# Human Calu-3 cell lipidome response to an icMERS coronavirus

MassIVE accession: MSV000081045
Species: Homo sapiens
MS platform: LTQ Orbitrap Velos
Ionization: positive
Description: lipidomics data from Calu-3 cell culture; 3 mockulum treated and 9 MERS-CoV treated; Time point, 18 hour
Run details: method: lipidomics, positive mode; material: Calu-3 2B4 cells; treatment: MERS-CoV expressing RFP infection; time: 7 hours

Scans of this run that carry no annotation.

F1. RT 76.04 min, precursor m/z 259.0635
mass:
90.0860 113.0071 117.1489 133.0945 135.1683 143.0803 147.1436 156.1586 156.9479 159.0562 164.1729 165.1028 173.1552 173.9559 175.1440 176.1381 185.2130 187.1265 198.1157 199.0963 200.1044 201.1682 202.2200 203.2343 211.1595 213.1738 215.0540 216.1537 217.0338 223.1292 225.1566 229.1663 231.2513 240.2327 241.2031 242.2714
relative abundance:
49 40 32 49 67 27 25 57 160 35 25 31 29 40 107 27 64 29 140 269 65 198 69 82 37 27 123 147 524 124 27 87 30 120 999 178

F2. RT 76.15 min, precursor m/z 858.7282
mass:
184.0081 184.8766 235.2026 431.1722 448.0691 573.4485 574.1863 575.1387 579.7048 601.5108 602.5189 622.8526 665.4160 686.6660 699.7242 713.6119 726.6005 728.6744 754.5437 763.7173 773.4434 774.4769 786.4403 797.1974 798.0297 798.7465 799.6765 801.0708 815.0339 822.7733 823.9169 840.7881 841.7596
relative abundance:
999 43 22 25 35 38 41 31 21 31 55 96 32 37 22 22 25 25 22 21 61 23 23 32 22 127 44 73 59 25 28 358 193

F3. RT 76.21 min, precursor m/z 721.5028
mass:
103.0415 184.0730 185.0766 193.0326 341.6837 356.3880 357.3909 422.8939 454.3004 461.4498 522.2930 551.6699 568.6243 634.4062 661.4620
relative abundance:
38 999 87 39 33 507 258 46 35 42 42 38 34 37 39

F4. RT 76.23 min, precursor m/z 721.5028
mass:
184.0805 356.4296 357.4233 605.4839 632.9271 636.2316 637.3979 647.6027 660.9670 661.6730 662.6904 663.6508 664.5222 677.6783 702.7512 703.6651 704.6006 713.0061
relative abundance:
47 999 587 23 25 43 32 24 46 87 45 60 21 30 61 267 92 22

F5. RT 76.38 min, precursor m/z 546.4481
mass:
255.2367 276.1534 319.1664 345.3022 351.1936 352.2994 387.3727 403.4075 417.4597 441.2726 447.3746 450.8899 458.2248 459.4037 461.0738 462.1158 465.2661 472.2737 474.5592 485.5215 486.4496 487.3433 488.3310 489.1155 490.7560 500.5196 501.5952 502.4331 503.3943 504.4449 510.3615 511.3546 518.4749 528.3228 529.3826 537.7047
relative abundance:
31 46 51 33 25 27 40 49 32 26 258 46 26 37 132 53 28 37 27 75 104 181 222 153 26 51 35 57 31 26 37 76 32 454 999 43

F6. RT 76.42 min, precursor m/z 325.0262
mass:
123.0677 137.1415 151.1133 161.1193 179.1625 180.1334 181.0829 193.0080 197.1781 199.2169 205.0896 211.2463 221.1738 224.2126 233.2762 237.1872 239.1617 249.0611 251.2053 263.2295 264.2635 265.0535 266.0668 267.0798 268.2401 269.1724 278.1620 279.2843 280.2476 282.2233 283.2283 289.2384 293.1529 306.2360 307.2291 308.1413
relative abundance:
35 29 25 22 31 28 52 50 29 24 23 46 27 37 29 36 26 28 83 61 79 670 194 211 28 31 25 84 37 27 78 151 23 241 999 89

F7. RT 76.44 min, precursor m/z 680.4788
mass:
253.1047 338.3889 339.2643 356.3312 392.0322 436.6989 445.3427 466.3888 481.3582 485.9157 487.2094 507.5150 521.7737 535.7094 549.4582 563.2065 568.4968 591.7795 593.4302 595.4204 598.5895 604.4168 606.5688 608.3419 619.6553 620.5078 621.4901 622.5079 623.5463 624.4784 639.4436 644.8290 645.7407 661.9515 662.5773 663.6120
relative abundance:
61 46 42 87 54 52 43 50 42 71 52 74 143 47 75 44 46 42 51 142 54 82 85 88 87 345 162 275 136 345 65 73 54 157 999 426

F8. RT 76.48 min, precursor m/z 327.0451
mass:
98.9838 133.0858 141.9962 174.9920 183.0226 197.0781 223.9945 224.9786 233.0365 249.9736 266.0052 266.9842 267.0063 267.9623 267.9927
relative abundance:
141 32 22 47 46 43 386 429 34 193 202 999 720 23 99

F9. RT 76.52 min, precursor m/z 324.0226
mass:
137.0776 139.0749 153.0652 154.1428 178.1127 179.1006 180.1450 209.1639 222.1740 225.1924 235.2217 236.2141 239.0342 245.1622 246.2835 250.2023 253.3070 261.2242 262.2614 263.1573 264.1702 265.1075 266.1906 267.2112 268.2950 277.1866 278.2592 280.2832 281.2123 282.1630 288.2823 289.2957 296.0505 305.2490 306.2270 307.2567
relative abundance:
46 42 36 47 62 150 116 44 34 53 73 62 94 38 56 67 43 44 64 125 455 372 158 88 41 64 72 73 83 118 65 72 92 649 999 346

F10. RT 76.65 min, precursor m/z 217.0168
mass:
89.0845 111.0167 114.1369 115.0400 128.9880 143.0001 155.0635 156.1972 156.9955 157.9791 159.1646 161.0990 173.0335 173.9987 175.0305 180.2192 185.0601 189.1547 199.0366 207.7679
relative abundance:
48 36 33 97 46 35 240 53 999 108 27 29 419 38 102 44 53 69 577 22

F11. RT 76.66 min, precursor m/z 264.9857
mass:
97.1006 207.0033 221.9922 222.9763 223.9778 224.9783 241.9872 247.2415 247.9716 251.9830 264.9860
relative abundance:
20 22 158 999 351 60 27 65 56 27 720

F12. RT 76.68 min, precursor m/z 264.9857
mass:
85.0751 95.0986 97.0959 109.0671 111.1180 121.0952 123.0980 125.0365 135.0988 137.1059 139.0979 141.1008 149.0641 151.1018 163.1348 165.1471 177.1008 179.2286 181.1270 191.1587 193.0974 201.1306 204.0801 205.0547 206.1176 207.0750 209.2318 219.1249 221.1270 222.1694 223.1821 236.2161 237.1941 246.2137 247.2043 248.1721
relative abundance:
25 55 52 46 39 28 66 43 56 36 39 27 49 59 58 28 65 22 65 43 29 29 36 110 54 51 46 66 44 48 36 31 44 130 999 60

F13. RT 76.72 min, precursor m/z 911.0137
mass:
599.4874 600.7836 601.9325 609.6592 625.5381 626.6199 627.6076 628.7134 629.6909 650.6785 651.6791 654.6566 655.6904 662.4498 768.6280 805.5974 811.8634 822.9220 824.0231 825.7300 826.7126 829.0040 836.2224 838.1045 848.5752 850.7864 851.7087 853.0046 853.7507 863.9014 867.3058 869.1895 875.3264 876.5355 892.9608 894.0763
relative abundance:
34 27 29 32 52 34 94 89 67 38 49 28 37 30 38 31 27 53 54 169 114 34 30 30 38 76 142 999 110 43 35 33 50 39 245 238

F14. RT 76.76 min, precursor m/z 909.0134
mass:
121.8518 137.1313 139.0674 184.0730 205.9678 253.7202 283.0192 381.0852 400.9959 403.1995 486.8799 593.4932 599.4986 607.5726 656.9352 674.9454 764.8477 850.9673 872.1271
relative abundance:
59 63 58 999 52 70 93 64 485 58 68 62 71 81 96 412 178 263 65

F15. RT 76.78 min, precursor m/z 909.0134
mass:
355.0835 523.6633 599.5515 603.4734 605.6458 606.7216 607.7055 608.6621 609.5900 621.6456 625.5663 626.5517 627.6522 628.7217 635.7161 649.5837 653.6061 663.7438 701.8043 715.1163 725.5848 766.4680 796.5816 821.5906 823.6725 824.7065 849.0093 849.7184 850.9446 865.5949 869.1685 873.9409 874.8177 881.9656 890.7518 891.8392
relative abundance:
22 24 21 41 29 51 146 26 40 23 104 28 193 21 98 58 57 40 24 44 37 27 22 26 40 91 80 162 999 35 34 34 21 22 110 238

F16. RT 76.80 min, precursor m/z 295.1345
mass:
109.0576 123.0462 135.0886 137.1712 139.1231 149.1676 153.1102 159.1810 163.1807 165.1736 177.2047 179.0387 193.1272 195.1740 207.1154 221.0883 225.1782 231.2682 233.2387 234.2919 235.1642 236.2415 237.0922 238.1756 239.0973 249.2402 251.2035 252.2456 253.0781 259.1828 260.1138 267.2886 276.3415 277.2055 278.2586 295.1353
relative abundance:
25 99 39 47 28 37 28 60 27 27 41 134 37 50 79 30 30 34 51 26 225 56 259 30 54 68 44 45 98 70 26 49 80 999 133 40

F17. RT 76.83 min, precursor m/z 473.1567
mass:
95.0847 102.0073 103.0749 115.8491 116.9675 123.0791 139.0082 168.9885 171.9174 180.0152 189.8384 195.0356 227.2883 237.0822 253.1412 267.1187 278.6910 281.1374 285.0997 296.9422 305.0940 319.1140 323.9784 361.1559 399.2001 417.2183
relative abundance:
39 24 84 26 202 27 25 29 23 33 27 999 25 238 35 31 28 28 24 60 121 49 27 587 37 623

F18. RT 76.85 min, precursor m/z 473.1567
mass:
195.1283 237.0736 325.2764 361.3103 363.0297 385.4321 388.1704 389.1363 391.2772 399.3278 412.3438 413.2652 415.3073 416.3821 417.3112 429.3550 437.2574 444.3144 454.5027 455.4258 456.2825
relative abundance:
57 999 27 26 38 45 46 25 20 41 34 125 94 30 701 25 42 23 73 256 77

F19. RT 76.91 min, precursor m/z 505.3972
mass:
177.1273 269.1870 277.3434 281.2684 305.2285 319.2652 335.2337 337.2818 351.4322 363.3944 375.3846 377.0938 391.3764 417.4282 420.1014 421.2089 429.3557 431.3765 433.3286 439.5396 443.3890 445.3304 446.2423 447.2913 448.3634 455.5586 461.1866 463.3420 469.5713 470.3476 477.5839 487.4517 488.4319 489.2520 496.7534 497.5232
relative abundance:
33 34 26 40 29 37 29 28 40 38 36 31 26 79 48 53 39 34 39 28 45 282 32 228 47 34 77 57 66 46 27 999 294 53 169 64

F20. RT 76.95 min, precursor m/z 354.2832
mass:
103.0115 175.0915 192.1625 222.1843 267.1653 294.1952 295.1274 296.2142 318.2647 319.2145 335.3856 336.2708 337.2069
relative abundance:
999 573 25 22 34 66 36 73 41 37 28 292 338

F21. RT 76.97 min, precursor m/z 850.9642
mass:
549.4816 550.4081 551.4930 553.5036 563.5012 577.5641 578.3844 579.5308 591.5088 605.6368 607.8378 765.6140 766.6926 777.4202 790.6143 791.6906 792.7385 807.6497 814.9230 832.7987 833.7720 834.5385
relative abundance:
122 28 608 21 30 999 26 101 31 81 28 39 30 31 61 118 126 30 24 163 180 24

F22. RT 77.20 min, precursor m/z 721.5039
mass:
184.0729 185.0764 208.2112 233.8545 257.1082 259.7461 282.3161 283.7505 298.1264 303.8277 310.3465 338.3793 363.1375 400.7481 400.9931 520.5816 521.5823 548.6105
relative abundance:
999 98 41 49 43 54 115 48 51 47 113 71 41 44 73 170 66 126

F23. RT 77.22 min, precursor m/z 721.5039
mass:
184.0540 283.3291 323.1908 338.3892 356.8939 509.1934 520.6048 521.6526 533.4119 537.6475 548.5106 549.8239 562.6453 566.9085 574.5073 575.5286 591.4896 635.2060 636.0880 636.7451 637.4479 639.4507 647.5220 649.3489 659.7267 661.4911 662.8319 663.6607 685.7321 691.5721 692.7060 693.7750 702.8013 703.7299 704.7109 705.5536
relative abundance:
124 105 91 110 101 95 293 108 120 83 130 85 72 139 84 131 103 75 172 138 85 171 129 79 162 709 225 239 251 92 72 103 238 999 305 106

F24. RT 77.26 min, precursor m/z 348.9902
mass:
165.1697 179.0542 191.2169 194.1798 195.1403 203.2269 209.0635 215.1822 219.2777 221.2124 234.1643 235.1646 261.1031 263.0669 264.0161 265.1223 267.0616 273.0872 279.1211 287.1862 288.2066 289.2307 290.2365 291.1857 292.8362 303.3449 304.2221 305.1211 307.1772 313.2227 319.2218 321.3210 330.3956 331.2444 332.2100 340.3768
relative abundance:
38 97 42 51 74 40 46 46 69 83 45 44 92 51 53 39 123 58 36 45 48 232 58 168 46 81 55 68 119 85 55 66 295 999 128 57

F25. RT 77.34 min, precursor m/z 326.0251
mass:
222.9935 223.9777 224.9786 248.9729 265.0041 266.0054 266.9890
relative abundance:
47 66 325 26 27 422 999

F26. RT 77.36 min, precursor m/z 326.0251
mass:
123.1052 137.0574 167.1877 179.1420 181.1610 182.1026 183.1484 193.2286 194.1463 205.1619 210.1795 211.1536 237.2559 238.1880 239.0863 241.0565 242.0525 244.0478 251.1989 253.2234 263.2149 265.2867 266.0423 267.1335 268.2449 279.2999 280.2417 283.2650 284.2522 290.2838 291.2554 296.3428 297.2858 307.2663 308.2706 309.3153
relative abundance:
27 36 27 39 61 23 28 55 42 35 27 40 42 51 30 59 27 24 33 29 62 130 999 255 105 23 41 52 90 48 47 24 33 342 438 157

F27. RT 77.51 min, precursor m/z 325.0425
mass:
123.0623 165.1995 175.1823 179.2037 180.1134 181.0458 183.1503 185.1024 193.0492 195.1847 197.0440 210.2209 219.1397 225.1208 233.2186 235.2055 237.2308 239.1427 243.1166 246.9954 251.2912 253.2267 263.3295 264.2333 265.0773 266.0549 267.2006 268.3051 279.2403 281.3420 283.2419 289.2992 297.2946 306.2719 307.2552 308.1942
relative abundance:
44 28 26 47 32 143 24 21 70 32 23 35 39 23 33 22 97 32 24 47 70 35 49 116 856 281 300 51 69 46 70 116 35 234 999 78

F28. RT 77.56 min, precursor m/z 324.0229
mass:
138.0003 179.0267 222.9762 239.0003 264.0027 264.9865
relative abundance:
27 21 430 26 395 999

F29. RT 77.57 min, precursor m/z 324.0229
mass:
137.1018 149.0219 179.0092 180.0204 181.0572 193.1134 206.1736 207.1223 209.1129 219.1581 221.1683 223.1140 225.1177 234.1754 235.1789 236.1973 239.1284 240.2312 247.1227 250.1949 263.2225 264.1052 264.9784 266.0355 268.2110 277.1861 278.1028 280.1418 282.2319 287.2942 288.3116 289.2428 296.3277 305.1623 306.2330 307.1919
relative abundance:
54 49 261 195 76 89 75 73 82 62 53 48 52 54 128 72 139 64 47 72 207 818 591 178 71 102 49 49 207 50 98 57 52 702 999 194

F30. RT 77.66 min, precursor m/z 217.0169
mass:
59.0845 111.0554 115.0100 129.0692 133.0357 147.1346 155.0088 157.0449 158.0824 161.0904 173.0298 174.8148 175.9693 180.2307 180.9896 189.1354 199.0750 200.0837
relative abundance:
228 44 80 25 94 23 249 999 177 31 418 76 57 24 32 28 631 63

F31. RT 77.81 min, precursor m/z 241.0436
mass:
122.9699 137.9995 138.9844 139.9681 139.9971 140.9811 141.9654 158.0075 162.9845 162.9934 163.9682 163.9970 165.9650 177.0081 180.9946 181.0236 181.1318 181.1697 181.9787 182.0078 182.9914 183.1575 187.0035 199.0343 213.9921 223.1438
relative abundance:
40 21 26 205 999 88 35 76 22 22 171 472 30 95 137 653 23 82 654 59 556 20 79 62 30 37

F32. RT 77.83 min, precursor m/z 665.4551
mass:
185.1383 191.1547 315.0080 338.3802 352.3930 353.3958 356.3869 364.8713 439.1994 440.2037 441.2067 495.2643 496.2676 497.2708 512.8912 548.8668 552.3323 553.3340 566.8800 609.3932 646.7215 647.7222
relative abundance:
30 31 39 40 999 209 129 64 41 145 114 114 546 855 52 428 157 423 74 88 430 225

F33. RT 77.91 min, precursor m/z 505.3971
mass:
221.0545 227.0431 269.1941 311.2638 321.1629 335.3465 346.9626 385.3817 389.2512 391.3415 399.2956 400.3131 404.2918 417.3479 419.2825 420.0350 421.0357 423.0771 424.0628 429.5057 431.3908 443.4359 445.2132 446.1306 447.1566 448.3293 459.4188 461.4645 462.4804 463.1588 469.4119 470.4597 487.3954 488.3563 496.6540 497.4453
relative abundance:
30 29 40 30 41 35 38 30 38 48 40 52 29 119 33 74 86 97 33 31 60 61 279 80 241 57 54 83 35 84 88 30 999 282 124 104

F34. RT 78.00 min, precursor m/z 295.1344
mass:
123.0823 125.0744 135.1081 137.0652 149.1288 151.1669 153.0671 157.1294 159.1193 169.1015 177.1431 178.9874 181.1285 191.0538 193.1934 207.1787 209.1237 217.2312 221.1734 223.2256 225.1244 233.2199 234.2658 235.1247 236.0482 237.1487 238.2388 239.2941 249.2241 251.1316 252.2065 253.1608 259.2035 267.2120 277.2077 278.1991
relative abundance:
88 29 27 83 42 29 28 27 43 37 38 165 81 28 52 64 39 26 71 45 35 59 29 410 63 310 52 63 88 37 52 85 103 58 999 168

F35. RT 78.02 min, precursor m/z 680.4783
mass:
382.3338 464.3662 494.3621 516.2518 530.6679 552.4931 555.3760 566.4607 568.5037 574.7728 575.5205 579.5255 595.2890 596.0632 598.3452 599.1921 604.4575 606.4539 607.4937 608.7672 619.5912 620.5620 621.2430 622.6302 623.5579 624.5470 635.5299 636.4953 637.3202 639.2296 644.5469 645.3720 652.4442 662.4557 663.4816 664.5887
relative abundance:
38 36 50 42 51 38 36 47 97 37 47 36 253 175 64 53 80 146 82 93 110 388 186 543 60 434 66 58 74 51 83 192 40 999 607 54

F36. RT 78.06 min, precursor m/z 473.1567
mass:
99.0553 103.0748 104.9921 110.8598 116.9673 169.1808 195.0356 237.0824 255.1190 334.1896 350.1106 361.1553 384.1927 414.8849 417.2183 433.9496
relative abundance:
33 114 93 38 86 29 773 489 37 33 30 291 35 47 999 33

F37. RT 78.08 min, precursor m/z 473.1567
mass:
195.0587 207.1265 237.0485 237.8417 249.1736 253.1377 285.1814 287.0558 290.9360 315.1400 329.3436 340.2601 341.2489 361.3539 367.2573 385.2650 388.1345 389.1534 391.2420 399.3053 413.3000 414.3871 415.1934 416.2210 417.2554 423.5055 428.3235 429.2716 430.5182 431.4415 438.5141 443.4083 454.5042 455.4244 456.3099
relative abundance:
81 20 999 24 23 22 21 21 23 22 27 26 25 29 21 27 51 32 51 51 126 33 118 39 639 21 24 46 32 29 24 24 71 279 81

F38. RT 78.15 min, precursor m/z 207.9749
mass:
69.0520 81.0497 96.0724 110.1313 111.0875 114.1212 122.0530 123.0211 125.1059 128.1290 134.1056 135.9468 138.0703 140.1695 147.1858 148.0027 152.0756 161.0699 162.8277 164.0076 165.1222 166.0832 167.0605 178.1712 180.1355 189.2007 190.1876 191.1259 192.9444
relative abundance:
89 38 36 214 62 33 83 83 136 58 82 31 117 26 92 243 76 192 38 42 409 609 360 103 777 220 482 999 75

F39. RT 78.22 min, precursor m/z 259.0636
mass:
76.0751 90.0279 97.0060 101.1396 121.0687 123.0565 137.1535 138.1720 149.1383 156.9606 158.9177 173.2079 174.1132 177.0900 179.2081 181.1841 185.1145 188.9526 191.1120 198.1829 199.1059 201.1187 203.1113 213.2450 214.1104 215.2077 216.0453 217.0605 219.1024 223.1019 228.2018 229.2349 231.1119 240.2359 241.2134 242.1772
relative abundance:
71 46 48 35 77 49 36 76 59 342 46 62 62 81 31 53 46 51 77 156 278 230 113 102 40 102 72 999 33 40 36 48 39 130 678 196

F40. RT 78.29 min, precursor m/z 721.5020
mass:
184.0757 185.1801 436.6907 465.4030 533.4449 549.3201 555.2095 574.6249 576.8887 578.3629 580.6025 591.5086 594.8138 597.4576 605.6018 623.7452 631.5025 633.4706 636.2975 637.2838 639.3006 643.6016 645.6124 658.5817 661.3908 662.1826 663.1661 663.9857 677.3923 678.3471 679.8457 685.5912 702.8627 703.6533 704.6340 712.4694
relative abundance:
223 95 114 105 92 101 105 104 96 104 102 91 259 123 110 149 116 290 337 214 132 107 112 113 790 315 486 243 123 98 92 200 426 999 511 175
